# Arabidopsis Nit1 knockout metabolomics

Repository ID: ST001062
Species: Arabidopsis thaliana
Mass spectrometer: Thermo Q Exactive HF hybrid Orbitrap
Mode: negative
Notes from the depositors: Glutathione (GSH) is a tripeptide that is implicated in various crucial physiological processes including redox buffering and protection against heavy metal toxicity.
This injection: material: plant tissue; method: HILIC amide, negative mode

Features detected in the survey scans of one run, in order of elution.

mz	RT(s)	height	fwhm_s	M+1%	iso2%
222.077	287	3.4e5	4	-	-
119.030	287	3.2e5	4	-	-
233.007	287	3.1e5	4	-	-
133.013	287	3.0e5	16	-	-
278.995	287	2.4e5	4	-	-
321.895	287	2.2e5	3	-	-
231.010	287	9.5e5	4	-	-
317.882	287	2.6e5	6	-	-
134.046	287	2.4e5	5	-	-
399.094	288	2.4e6	5	15	-
312.095	288	1.4e6	5	15	-
289.068	288	8.1e5	5	7	-
306.058	288	4.8e5	4	-	-
486.141	288	4.2e5	3	-	-
72.992	288	1.6e6	3	-	-
87.007	288	1.1e6	3	-	-
197.056	288	3.8e5	3	-	-
227.056	288	3.0e5	9	-	-
179.055	288	2.4e5	9	-	-
175.006	288	2.2e5	10	-	-
254.028	289	2.5e5	9	-	-
100.003	289	1.5e6	3	-	-
279.039	289	2.9e5	3	-	-
379.125	289	1.3e6	7	15	-
370.187	289	5.4e5	4	9	-
146.965	289	4.7e5	7	-	-
272.026	289	4.4e5	8	-	-
381.083	289	2.5e5	4	-	-
292.932	289	2.5e5	4	-	-
228.084	289	2.2e5	5	-	-
162.939	289	2.1e5	7	-	-
194.103	292	5.5e5	9	-	-
100.932	292	5.6e5	5	-	-
214.880	292	4.8e5	5	-	-
189.857	292	3.5e5	11	-	-
186.113	292	2.2e5	45	-	-
197.807	292	2.1e5	4	-	-
190.050	293	2.0e6	5	9	2
100.003	293	1.7e6	9	4	-
385.151	293	1.0e6	5	19	-
